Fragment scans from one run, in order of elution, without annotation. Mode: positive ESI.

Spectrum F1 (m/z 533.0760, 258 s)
204.9806 444
204.9926 112
232.9787 53
263.0261 49
309.0280 168
309.0461 41
310.0335 67
352.9969 583
371.0106 122
411.0437 162
429.0497 999
430.0523 42
486.0318 45
493.2837 42

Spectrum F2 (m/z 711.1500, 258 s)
323.2320 127
353.0048 146
358.2900 101
370.9999 120
411.0377 93
429.0494 999
429.0668 539
430.0688 160
487.0704 164
487.0937 123
487.1146 95
693.3190 92
693.5450 95
694.4943 170

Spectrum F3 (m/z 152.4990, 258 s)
80.0509 354
81.0676 412
91.0556 589
102.0529 844
122.0160 491
122.0531 373
124.9589 373
126.0454 630
126.0509 999
126.9678 609
127.0518 432
128.0637 844
135.1115 805
150.0496 393

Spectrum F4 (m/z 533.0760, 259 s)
151.1278 41
204.9815 450
263.0329 59
309.0291 213
339.2035 48
353.0009 539
354.0024 65
371.0211 44
387.7869 68
425.2632 77
429.0484 999
429.7544 54
430.0550 249
519.2885 69

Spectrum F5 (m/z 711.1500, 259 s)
196.1685 115
340.2649 78
392.2516 103
429.0502 999
430.0619 232
487.0958 109
540.7466 181
632.7124 78
649.1884 84
654.0837 86
693.5106 234
694.2812 109
694.5007 121
702.2904 99

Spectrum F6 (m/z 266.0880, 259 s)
182.0980 72
194.0954 173
194.1064 111
210.0912 458
211.0931 71
238.0865 999
238.1179 51
239.0856 72
239.0953 98
251.0995 76

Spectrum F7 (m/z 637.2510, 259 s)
147.0390 576
245.0783 654
249.0750 634
265.0778 865
293.0560 999
308.1064 576
426.2005 807
468.1982 557
477.2598 711
477.8863 884
546.5151 692
580.1143 711
616.3779 615
620.2900 750

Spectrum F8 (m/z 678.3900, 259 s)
221.0456 181
319.1251 197
369.0407 150
405.9913 393
407.1826 306
468.6850 186
491.3712 186
506.7076 150
555.9227 192
562.7647 999
578.3885 702
579.3936 228
610.2318 176
633.1465 280

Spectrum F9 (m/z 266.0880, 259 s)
181.0876 38
182.0987 103
194.0976 319
195.0986 48
210.0889 245
210.0984 182
211.0928 31
223.1002 65
238.0865 999
239.0905 106
251.0930 83

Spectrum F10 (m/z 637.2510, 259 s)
86.0979 845
283.0563 634
298.1222 672
313.1790 615
363.1257 519
393.1332 999
424.2392 672
455.7715 634
467.0796 692
469.9071 634
492.8531 826
526.2214 826
615.7309 538
621.3752 749

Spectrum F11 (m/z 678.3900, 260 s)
86.0951 69
104.1067 105
319.1337 120
362.1020 79
366.1284 79
381.2462 86
477.2101 79
527.1746 91
565.3736 69
584.6849 74
648.8558 127
658.3352 74
661.2464 132
678.3911 999

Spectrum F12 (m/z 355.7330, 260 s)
100.1111 362
114.0936 938
148.1155 649
149.0267 316
155.1311 999
203.1335 246
214.2032 406
240.1892 272
252.1032 454
270.1036 355
274.0141 285
323.2309 294
326.2771 596
338.2121 353

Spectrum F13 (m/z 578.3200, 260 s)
86.0949 136
89.0627 428
103.0412 961
133.0877 999
147.0723 116
177.1170 419
191.0850 122
235.1183 296
251.1481 265
277.1328 126
433.2266 177
456.6796 139
561.2552 133
578.3231 258

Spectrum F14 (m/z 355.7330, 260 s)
61.0842 414
112.1182 408
114.0914 620
127.0738 467
127.0825 606
143.1245 360
148.1151 467
185.0968 430
209.1658 703
252.1068 591
270.1102 999
323.2335 387
326.2902 634
338.2065 574

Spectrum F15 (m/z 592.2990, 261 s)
103.0404 999
133.0818 105
147.0647 114
175.1050 106
191.0889 71
191.0986 153
207.1220 214
235.1113 87
235.1237 135
323.1746 70
534.0801 76
574.2919 121
575.2767 73
592.2993 130

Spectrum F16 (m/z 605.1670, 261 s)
167.0434 91
187.0814 62
247.0556 148
317.2221 67
346.9966 72
348.1862 65
348.2214 57
395.1130 126
397.1496 72
443.1453 54
505.3426 62
587.1888 86
588.2448 60
605.1746 999

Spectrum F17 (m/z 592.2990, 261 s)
87.0500 94
89.0612 72
103.0385 999
119.0779 73
131.0665 121
133.0900 96
147.0610 184
147.0721 73
163.0951 115
191.0898 104
191.0993 89
235.1196 126
295.1797 217
493.3324 87

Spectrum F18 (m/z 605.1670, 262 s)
116.0693 609
205.0602 765
247.0640 624
320.1978 843
343.1125 609
352.2419 999
354.1159 921
400.0396 687
450.7261 749
500.9161 609
507.2987 953
522.2836 734
541.2144 624
567.3544 843

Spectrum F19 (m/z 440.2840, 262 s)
182.1228 144
212.1428 96
214.1420 92
227.1747 999
228.1840 134
241.1868 483
241.1983 194
242.2047 116
261.1602 92
263.2033 91
276.1828 107
310.0604 94
310.0753 249
311.1817 113

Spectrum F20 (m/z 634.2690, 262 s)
200.1090 62
296.1996 42
381.7540 56
425.2163 38
441.1629 70
457.1253 72
458.2519 999
459.2422 56
459.2607 198
492.3328 44
527.4091 72
552.1563 48
570.1899 42
583.2608 46

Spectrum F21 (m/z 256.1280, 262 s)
109.0718 85
111.0868 74
145.0812 78
155.0888 135
157.0901 83
167.0923 74
181.0904 78
184.1148 390
198.1312 664
199.1352 999
200.1334 97
200.1448 100
209.0962 101
214.1742 102

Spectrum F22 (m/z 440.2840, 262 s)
100.1115 107
184.1760 46
193.1282 73
214.1543 106
227.1781 999
228.1855 78
233.1447 49
241.1922 207
252.2297 50
260.1407 59
267.2130 51
310.0739 90
352.9919 52
422.1907 55

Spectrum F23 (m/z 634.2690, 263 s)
90.0660 108
357.2239 50
373.1910 48
415.1294 45
418.4699 61
458.2440 304
458.2591 999
459.2448 45
459.2659 150
544.3990 57
606.5782 54
612.3365 102
617.2195 60
634.2697 46

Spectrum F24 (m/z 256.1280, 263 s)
93.0724 83
105.0416 99
114.0595 95
128.0652 79
133.0009 92
165.0826 195
175.0900 95
184.1130 158
193.0992 85
198.1287 999
199.1362 993
200.1395 147
227.0886 106
241.0755 79

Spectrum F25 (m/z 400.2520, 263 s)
93.0349 113
114.0929 999
207.0740 124
215.0574 126
247.1128 126
253.0569 145
263.1503 115
269.1736 113
274.0871 115
281.1605 118
340.1498 148
365.2980 115
369.2001 166
390.7752 269

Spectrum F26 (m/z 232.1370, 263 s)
91.0534 98
95.0848 114
108.0934 110
112.1095 281
112.1171 138
115.0546 486
131.0500 898
133.0558 110
141.0706 350
159.0452 999
168.0565 116
191.0645 115
214.1404 127
215.0263 91

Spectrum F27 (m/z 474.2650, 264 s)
89.0592 215
127.0732 549
127.0794 906
133.0867 999
157.0891 363
159.0736 181
202.1207 224
217.1476 191
235.1498 163
283.1771 151
295.2292 200
321.2126 277
456.1954 151
457.2345 160

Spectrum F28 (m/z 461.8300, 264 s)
86.1020 763
100.1091 385
114.0877 385
192.9872 409
269.1128 425
276.7220 372
277.2374 440
326.2840 574
361.1515 417
389.8080 999
390.3054 469
390.3205 425
431.1931 598
444.3196 433

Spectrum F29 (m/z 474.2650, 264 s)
126.9721 101
127.0761 999
133.0865 228
157.0841 163
157.0909 144
196.1795 105
361.2757 105
386.0559 117
392.2585 248
414.2452 143
429.1395 159
439.2682 105
457.2503 129
462.3340 112

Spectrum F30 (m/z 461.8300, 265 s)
131.1169 339
138.0724 768
207.0786 471
210.1484 421
212.0330 339
251.0670 586
276.7273 644
283.7186 421
317.2165 669
333.7713 636
336.2313 396
336.7061 396
386.7642 718
389.8062 999

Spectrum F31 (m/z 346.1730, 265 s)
202.1065 67
229.1113 909
230.0954 91
230.1150 333
230.1291 82
282.1939 72
295.1643 64
301.1817 518
301.1949 157
310.1810 59
311.1667 58
328.1907 999
329.1747 84
329.1922 292

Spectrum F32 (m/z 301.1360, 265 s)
79.0568 945
93.0689 460
131.0981 470
139.1115 527
155.0854 441
163.1153 999
169.0943 441
171.0795 695
171.1142 460
174.1012 648
183.0807 774
211.1110 450
223.1209 442
260.1297 558

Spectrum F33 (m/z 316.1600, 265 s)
95.0674 111
183.0942 120
185.1211 148
193.1070 156
197.0950 124
205.0915 193
214.1328 105
224.0701 96
229.0743 118
229.0853 96
257.1567 88
298.1812 999
299.1824 91
299.2018 169

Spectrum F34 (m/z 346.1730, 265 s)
145.1010 42
211.1263 50
224.0829 40
229.1124 520
230.1162 212
241.1225 52
242.1171 58
282.1820 53
301.1809 999
310.1684 106
310.1841 62
328.1914 639
329.1749 78
329.1985 175

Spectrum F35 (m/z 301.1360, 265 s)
79.0572 675
107.0861 675
119.0872 770
130.0662 999
140.0006 594
171.1061 526
176.1570 986
185.1438 688
196.0716 567
220.1333 702
225.1338 716
229.1072 661
246.0793 675
283.1950 864

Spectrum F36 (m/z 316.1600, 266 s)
129.0708 275
149.0229 220
156.1019 193
158.0906 225
190.0875 285
203.0703 202
238.1270 220
243.0978 468
251.1446 414
285.0529 188
298.1780 999
298.1919 884
299.1880 321
299.2002 294

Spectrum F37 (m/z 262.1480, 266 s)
107.0867 195
128.0605 139
132.0818 999
133.0918 171
139.0044 143
142.0670 188
188.1355 290
188.1466 377
188.1576 181
189.1454 489
189.1565 492
190.1572 296
206.1145 139
233.1255 143

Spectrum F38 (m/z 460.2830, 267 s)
89.0584 452
100.1103 524
114.0952 443
133.0818 380
133.0901 999
229.0694 670
269.1147 470
276.7400 500
303.1282 316
333.2722 361
389.8087 348
409.1529 556
425.2141 367
442.2158 348

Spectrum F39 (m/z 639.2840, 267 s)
145.0519 75
211.1132 349
229.1243 999
301.0943 96
307.1895 68
311.1806 65
315.1808 87
315.1942 137
315.2055 80
477.2527 124
478.2682 88
549.3311 72
626.3769 80
639.2894 133

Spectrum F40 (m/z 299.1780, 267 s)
93.0710 452
99.0808 540
100.0486 394
100.1057 394
138.0912 481
143.0884 707
169.0645 602
169.0754 583
196.1069 423
198.1092 635
251.1393 656
272.0963 623
282.1092 999
299.1823 555

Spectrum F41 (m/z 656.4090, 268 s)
182.0641 86
285.1347 105
295.2115 101
313.2277 169
425.3256 103
440.2635 84
481.3292 139
538.3962 135
556.3997 187
612.4180 329
620.4027 150
638.4211 999
639.4130 366
656.4105 458

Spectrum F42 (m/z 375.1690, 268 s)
114.0895 642
114.0982 771
128.0711 642
154.0553 471
221.1288 442
227.0649 614
243.1043 999
246.0853 442
263.1973 685
273.0684 528
334.0909 556
334.2387 528
347.1519 485
358.2460 556

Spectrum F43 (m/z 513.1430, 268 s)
164.0697 372
210.1487 578
228.1586 999
255.2103 432
256.2190 536
278.0918 787
288.0412 330
341.2535 398
375.1940 728
382.2668 415
383.2648 393
385.0025 694
451.8457 711
495.3891 423

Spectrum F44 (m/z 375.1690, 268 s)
126.0567 737
129.1127 999
203.1287 612
219.0973 524
229.1162 512
231.1182 987
232.1068 874
238.1689 587
254.1932 524
292.2105 599
317.1617 624
340.1519 687
341.0358 500
357.2279 500

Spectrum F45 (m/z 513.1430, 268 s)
115.0870 432
227.1746 547
228.1618 749
265.0855 557
266.1574 701
268.2000 461
269.1828 442
277.7362 528
284.1767 470
323.0979 442
341.2439 999
368.2922 490
437.2378 595
495.2783 710

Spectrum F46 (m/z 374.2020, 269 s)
113.0257 424
177.1366 514
214.0904 519
216.1082 506
218.1236 637
219.1048 915
227.0345 718
292.1737 564
299.1754 408
333.1374 482
356.2202 883
357.0689 449
359.0656 547
374.2051 999

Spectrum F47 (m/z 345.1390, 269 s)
172.1343 452
193.0995 460
214.1043 631
227.1070 999
233.1468 329
239.1074 762
248.1224 519
251.1360 420
251.1464 381
252.1509 394
253.1640 422
263.1436 874
264.1533 399
297.1534 308

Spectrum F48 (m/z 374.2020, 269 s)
77.0411 652
109.0924 540
142.0849 500
194.0844 459
211.1547 428
231.1058 438
233.1241 479
268.1869 540
286.2002 621
304.1738 408
313.1586 672
325.2824 479
356.1498 642
356.2266 999

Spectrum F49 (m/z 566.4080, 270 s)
69.0734 96
114.0966 59
209.1653 74
210.1743 64
322.2524 202
353.2136 54
435.3333 280
506.0547 75
507.4840 55
515.2145 55
548.4072 959
548.4277 999
549.2872 94
549.4249 746

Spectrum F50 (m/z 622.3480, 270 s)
87.0492 247
89.0591 222
103.0386 493
131.0774 110
133.0860 999
133.0945 281
177.1084 293
177.1176 214
221.1387 148
239.1228 120
263.1356 102
353.2143 124
528.2911 102
587.3408 194

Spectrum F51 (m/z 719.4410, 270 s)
133.0883 999
201.0204 735
202.0494 547
351.1828 679
356.0405 867
381.2492 528
407.1424 584
434.9101 528
653.0738 622
655.4215 584
675.1398 867
677.5302 547
688.2230 566
703.2984 811

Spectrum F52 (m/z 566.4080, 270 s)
209.1662 85
278.0534 30
322.2452 121
341.2484 43
351.1430 38
435.3291 164
435.3455 68
436.3396 45
453.3387 38
455.5407 31
548.3506 46
548.4167 999
549.4172 236
551.2833 31

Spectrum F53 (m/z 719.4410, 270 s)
81.0676 423
245.0566 411
343.1450 999
389.1850 717
399.0954 540
503.6917 388
548.1101 423
555.7396 423
675.1655 505
698.3643 822
699.1816 599
703.3104 540
708.9803 447
719.4421 941

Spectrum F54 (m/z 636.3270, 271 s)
103.0358 378
103.0407 999
131.0657 147
133.0895 504
147.0612 160
147.0679 476
147.0998 137
163.1065 145
177.1103 225
191.0995 193
192.0986 160
207.1273 188
235.1111 119
619.3282 196

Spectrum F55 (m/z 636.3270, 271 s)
103.0410 999
103.0747 111
133.0895 225
147.0624 211
147.0719 201
177.1089 83
177.1213 162
191.0900 116
207.1203 77
235.1171 209
324.1847 100
619.2415 67
619.3303 121
636.3184 121

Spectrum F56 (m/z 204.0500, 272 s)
93.0761 43
115.0591 50
117.0699 50
136.0238 142
158.0992 53
162.1030 42
163.0484 118
163.0579 339
164.0604 999
164.0701 334
176.0591 158
177.0677 84
202.0593 71
202.0710 142

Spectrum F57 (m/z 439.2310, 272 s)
83.0906 361
130.0940 292
201.1156 292
267.0769 318
291.1186 291
295.1958 555
295.2124 560
296.2041 394
310.1802 626
310.1916 528
311.1838 458
394.2334 620
399.1493 999
439.2303 405

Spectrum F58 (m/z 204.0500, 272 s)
91.0571 68
103.0547 62
149.0342 59
159.1220 55
163.0337 598
163.0556 385
164.0575 999
164.0675 870
165.0751 79
176.0618 217
176.0729 120
186.0525 48
189.0723 106
202.0835 76

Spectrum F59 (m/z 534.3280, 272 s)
89.0616 415
100.1143 135
131.0807 114
133.0869 999
177.1180 406
192.1290 114
219.1408 204
292.0773 105
373.1969 111
404.2353 108
453.1374 102
457.1786 147
459.2705 177
481.1834 105

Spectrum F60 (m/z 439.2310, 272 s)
84.0816 156
195.1247 151
199.1449 268
205.1017 135
210.1476 209
247.1509 245
272.1258 170
299.0989 144
310.0809 337
310.1795 999
311.1852 178
394.2472 186
395.2391 163
399.1415 527

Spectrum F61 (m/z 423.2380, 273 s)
114.0928 175
131.0468 73
238.1633 111
266.2089 78
277.1754 98
280.2061 105
294.1871 999
295.1936 360
296.1997 101
309.1870 82
322.2557 90
351.2560 80
365.2055 77
378.2463 402

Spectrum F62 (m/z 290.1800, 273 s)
92.0559 33
106.0660 94
119.0677 33
145.0984 46
162.1283 31
190.1239 999
191.1188 48
191.1265 54
208.1311 640
209.1025 33
209.1411 75
230.0938 78
242.1553 33
263.0228 31

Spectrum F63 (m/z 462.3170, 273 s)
114.0889 330
217.0984 313
220.1819 569
245.1899 379
258.0766 282
276.7383 318
333.2618 862
333.7726 897
341.7850 784
368.9684 343
389.8068 999
390.3097 415
390.8170 313
439.3647 305

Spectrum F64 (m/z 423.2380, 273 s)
114.0875 231
190.0686 189
276.1816 171
279.2052 189
294.1873 980
294.7154 264
295.1908 415
295.2066 248
309.1959 240
337.0669 222
351.2537 469
351.7478 210
378.2418 999
405.1944 192

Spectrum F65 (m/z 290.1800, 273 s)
91.0542 34
100.9483 35
162.1291 45
190.1236 999
191.1264 100
195.1003 40
208.1019 32
208.1335 563
218.1158 34

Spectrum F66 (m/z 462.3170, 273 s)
114.0874 386
114.0934 320
212.1797 229
220.1874 370
276.0904 197
276.7259 384
333.2652 999
333.2861 218
333.7744 429
389.8122 552
390.2976 200
390.3117 314
390.8188 224
456.3974 226

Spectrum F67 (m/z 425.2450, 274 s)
117.0758 139
125.0947 182
175.0748 159
195.1435 152
241.1890 174
250.1385 282
296.2049 350
360.0422 195
372.1837 146
385.1604 999
389.2540 177
390.1369 172
407.2592 328
409.1774 250

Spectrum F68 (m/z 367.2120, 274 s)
77.0434 429
91.0616 345
114.0942 748
132.1064 370
135.0839 521
165.0959 353
196.0401 782
196.1656 471
208.0925 361
326.1711 609
327.1792 387
340.1991 789
349.1652 496
367.2121 999

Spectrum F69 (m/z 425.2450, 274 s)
101.1197 148
199.1440 172
210.1493 248
221.1028 136
288.8810 145
310.2066 187
329.1816 196
371.2438 148
385.1648 999
389.2477 157
407.2000 236
407.2570 242
407.2798 330
408.1939 139

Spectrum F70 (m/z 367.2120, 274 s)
107.0582 164
114.0927 280
282.1391 240
307.2230 179
308.1673 229
313.1817 183
318.1316 175
324.2300 214
331.1738 168
332.1581 259
340.1836 231
340.1962 457
367.2077 999
367.2172 487

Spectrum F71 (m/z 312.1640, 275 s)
195.1043 180
196.1109 44
208.1126 999
209.1178 219
227.1084 210
250.1372 44
261.1530 80
265.1628 51
276.1774 61
279.1633 224
280.1714 31
285.1909 46
294.1858 371
295.1842 36

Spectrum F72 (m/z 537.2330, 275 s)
309.2371 590
330.1960 431
340.0470 919
358.2413 500
361.1318 613
374.2630 533
393.2819 511
412.1478 397
427.1440 420
481.8387 523
507.8484 511
509.3409 477
521.1826 500
528.8766 999

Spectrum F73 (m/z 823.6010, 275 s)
120.0858 26
329.0906 25
407.3130 28
467.3164 30
478.0340 42
548.4352 19
614.4863 23
662.4797 22
681.2024 31
743.1495 46
806.3327 21
806.5795 23
815.7450 74
823.5986 999

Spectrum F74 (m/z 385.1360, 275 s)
100.1146 463
101.1182 525
114.0965 588
148.1300 977
149.0245 999
149.1331 436
162.1337 632
182.0616 463
182.1548 445
199.1475 543
207.0644 597
209.1764 552
299.1247 454
300.0891 641

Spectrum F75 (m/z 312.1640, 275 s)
195.1042 156
196.1113 33
208.1121 999
209.1163 142
209.1284 33
227.1057 112
227.1161 43
261.1507 49
265.1646 33
276.1776 43
279.1605 143
279.1728 35
294.1850 240
295.1906 46

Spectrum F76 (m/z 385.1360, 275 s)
81.0752 400
100.1106 690
115.0963 443
125.0755 579
133.0848 417
162.1189 715
209.1101 417
231.1550 451
249.0106 434
278.1519 775
340.1991 426
341.2121 999
342.2081 426
367.1551 417

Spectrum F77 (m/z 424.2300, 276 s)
114.0943 53
131.0489 360
132.1056 85
146.0601 91
220.1199 59
250.1229 127
251.1218 56
309.1978 999
310.1952 91
310.2086 62
352.2548 53
365.1854 97
406.2006 58
407.2620 67

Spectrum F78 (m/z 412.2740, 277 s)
114.0917 594
213.2009 446
268.2116 388
289.1860 303
293.0807 341
342.2408 503
359.2710 728
360.2440 342
360.2582 818
371.1862 365
377.2860 999
395.2712 521
395.2935 564
412.2784 775

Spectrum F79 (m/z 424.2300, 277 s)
131.0468 163
137.0327 77
222.1356 99
250.1211 109
309.1959 999
310.2001 185
337.1890 126
337.2097 69
365.1897 209
383.1476 110
383.1718 114
406.2646 123
407.1558 97
409.2210 144

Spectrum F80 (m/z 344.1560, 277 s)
69.0730 565
125.1037 843
135.0831 501
175.0678 533
196.0991 533
198.0967 565
216.9866 533
217.0809 523
227.1078 662
239.1076 863
284.1277 565
326.1636 779
326.1742 999
326.1915 608

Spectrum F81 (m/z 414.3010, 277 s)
114.0907 686
213.1985 341
252.1981 303
265.2268 382
266.2131 321
283.2361 313
301.2413 548
301.2532 862
378.3143 457
379.2861 239
379.3058 370
396.3237 912
397.3042 999
397.3246 532

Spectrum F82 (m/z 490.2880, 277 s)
89.0581 567
100.1189 214
103.0762 999
133.0853 474
145.0665 228
188.0952 168
225.0933 310
283.1737 210
305.1263 178
311.1590 293
318.0468 207
322.1521 193
329.1750 368
463.2279 624

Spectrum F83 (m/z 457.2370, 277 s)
89.0574 430
100.1195 236
103.0414 537
133.0866 999
184.0673 208
280.0676 217
303.2012 389
304.0716 254
346.1777 389
398.1136 342
439.1299 231
440.7769 254
441.2761 236
457.2376 980

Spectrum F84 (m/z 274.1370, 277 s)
71.0185 106
83.0854 126
87.0427 86
98.0245 999
116.0311 165
134.0638 88
146.1004 146
147.1160 177
156.0649 88
174.0941 88
181.1141 148
186.0983 92
192.1152 100
256.1609 94

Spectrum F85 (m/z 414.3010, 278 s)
100.0756 279
100.1137 265
114.0931 762
196.1757 240
213.1997 411
265.2277 395
269.2221 584
301.2502 872
379.2935 274
396.3156 280
396.3344 362
397.3072 999
397.3288 480
398.3070 191

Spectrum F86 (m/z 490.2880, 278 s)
72.0807 195
89.0613 290
103.0763 467
133.0858 367
147.0774 203
147.1015 289
226.1675 322
227.1000 206
311.1678 257
329.1780 739
333.2860 195
463.2339 999
463.2518 224
490.2812 636

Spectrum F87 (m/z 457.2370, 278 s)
70.0716 257
81.0700 185
87.0463 168
103.0405 291
115.0990 202
116.0769 181
133.0883 999
207.0637 215
212.0624 171
345.2187 178
426.2029 243
440.2674 226
441.2736 270
457.2387 165

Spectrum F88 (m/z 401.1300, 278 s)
213.1290 132
223.1543 99
235.1118 55
237.2025 65
261.1475 55
297.1073 80
315.0633 58
343.1154 999
344.1125 79
344.1279 72
347.3972 79
357.2513 92
378.2903 57
384.2740 57

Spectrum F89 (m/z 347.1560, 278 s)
141.0580 472
147.0521 541
153.0287 867
189.0871 524
197.0974 790
223.1166 515
225.0895 999
241.1564 593
265.1590 943
283.1655 996
329.1919 708
330.0575 567
330.1944 894
330.2094 633

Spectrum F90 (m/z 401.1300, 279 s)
67.0505 35
83.0895 30
193.0878 37
245.1819 47
297.1110 30
313.0873 64
315.1129 30
343.1162 999
344.1144 52
383.0876 38
383.1459 57

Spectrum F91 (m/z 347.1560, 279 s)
111.0850 590
159.0801 549
202.1056 515
211.1090 448
225.0967 491
227.1082 569
231.1551 556
237.1747 481
265.1606 617
283.1708 488
285.1895 536
302.1917 549
330.2002 967
330.2141 999

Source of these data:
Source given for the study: cover crops
Preparation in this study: Root exudates analyzed by UPLC coupled to Xevo G2-XS Q-TOF mass spectrometer in fast DDA mode.
Material: root exudate
Title: CoverCrop RootExudates LCMS/MS DDA
